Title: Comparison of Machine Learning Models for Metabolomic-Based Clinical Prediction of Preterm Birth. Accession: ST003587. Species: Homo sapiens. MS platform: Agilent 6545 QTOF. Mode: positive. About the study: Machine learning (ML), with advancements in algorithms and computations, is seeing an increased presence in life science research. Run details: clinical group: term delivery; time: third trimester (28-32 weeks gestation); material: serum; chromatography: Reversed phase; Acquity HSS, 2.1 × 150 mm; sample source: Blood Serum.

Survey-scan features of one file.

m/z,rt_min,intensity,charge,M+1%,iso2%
177.050,3.54,1.2e3,-,-,-
61.007,3.54,1.1e3,-,-,-
212.089,3.55,2.6e3,-,-,-
575.303,3.55,1.5e3,1,34,-
257.045,3.55,9.3e2,-,-,-
189.013,3.55,9.1e2,-,-,-
404.213,3.56,3.4e3,-,-,-
319.162,3.56,2.7e3,1,17,-
238.106,3.56,1.4e3,-,-,-
337.172,3.56,1.2e3,-,-,-
210.110,3.56,7.2e2,-,-,-
693.366,3.56,2.6e3,1,29,-
240.120,3.56,1.8e3,-,-,-
138.090,3.56,9.7e2,-,-,-
171.062,3.57,1.3e3,-,-,-
56.964,3.57,1.1e3,-,-,-
96.520,3.57,2.4e3,-,-,-
210.043,3.57,2.2e3,-,-,-
291.132,3.57,1.3e3,-,-,-
193.045,3.57,1.2e3,-,-,-
215.022,3.57,1.2e3,-,-,-
95.049,3.57,1.1e3,-,-,-
582.298,3.58,5.4e3,1,23,-
261.140,3.58,4.5e3,1,13,-
299.079,3.58,4.5e3,1,14,-
299.145,3.58,4.1e3,1,15,-
261.064,3.58,2.3e3,-,-,-
226.015,3.58,2.2e3,-,-,-
448.240,3.58,1.6e3,1,25,-
97.991,3.58,1.4e3,-,-,-
195.149,3.58,1.3e3,-,-,-
479.122,3.58,1.1e3,-,-,-
240.158,3.58,9.8e2,-,-,-
321.061,3.58,9.5e2,-,-,-
591.298,3.58,8.2e2,1,39,-
106.027,3.58,8.2e2,-,-,-
126.593,3.58,8.1e2,-,-,-
263.136,3.58,5.9e3,1,12,-
126.091,3.58,5.6e3,-,-,-
131.036,3.58,3.1e3,-,-,-
85.012,3.58,1.1e3,-,-,-
151.032,3.59,3.7e3,-,-,-
103.590,3.59,3.5e3,-,-,-
545.292,3.59,3.2e3,1,24,-
410.227,3.59,2.1e3,-,-,-
56.049,3.59,2.1e3,-,-,-
180.063,3.59,1.2e3,-,-,-
273.156,3.59,9.2e2,-,-,-
432.209,3.59,4.9e3,1,18,-
200.127,3.59,2.9e3,-,-,-
298.125,3.59,2.2e3,-,-,-
148.112,3.59,1.9e3,-,-,-
165.138,3.59,1.2e3,-,-,-
347.136,3.59,7.6e2,-,-,-
257.098,3.60,2.8e3,1,15,-
418.227,3.60,2.6e3,1,23,-
379.182,3.60,2.2e3,1,24,-
109.041,3.60,1.1e3,-,-,-
182.080,3.61,3.9e3,-,-,-
158.117,3.61,2.8e3,-,-,-
617.313,3.61,2.7e3,1,28,-
154.084,3.61,1.2e3,-,-,-
348.188,3.61,7.3e2,-,-,-
159.065,3.62,1.5e3,-,-,-
168.100,3.62,1.5e3,-,-,-
263.079,3.62,1.5e3,-,-,-
132.102,3.62,1.0e3,-,-,-
275.136,3.62,9.6e2,-,-,-
216.123,3.62,9.6e2,-,-,-
262.164,3.62,8.2e2,-,-,-
345.150,3.62,4.2e3,1,16,8
208.094,3.62,1.8e3,-,-,-
142.159,3.62,8.6e2,-,-,-
259.078,3.63,2.3e3,-,-,-
194.079,3.63,1.1e3,-,-,-
515.281,3.63,9.7e2,-,-,-
316.211,3.63,7.5e2,-,-,-
174.091,3.63,7.6e2,-,-,-
189.123,3.64,3.0e3,1,14,-
228.133,3.64,7.8e2,-,-,-
556.308,3.64,1.1e3,-,-,-
437.224,3.64,1.0e3,-,-,-
244.154,3.64,8.2e2,-,-,-
171.098,3.66,1.0e3,-,-,-
369.199,3.66,7.5e2,-,-,-
96.080,3.67,1.9e3,-,-,-
208.133,3.67,1.7e3,-,-,-
185.104,3.67,1.4e3,-,-,-
97.537,3.67,7.9e2,-,-,-
162.102,3.67,7.3e2,-,-,-
379.192,3.67,5.7e3,1,12,-
133.065,3.67,1.5e3,-,-,-
153.578,3.67,1.2e3,-,-,-
311.126,3.67,1.0e3,-,-,-
117.549,3.68,2.5e3,-,-,-
76.523,3.68,1.4e3,-,-,-
125.535,3.68,1.3e3,-,-,-
256.154,3.68,1.0e3,-,-,-
124.006,3.68,9.7e2,-,-,-
232.153,3.68,8.1e2,-,-,-
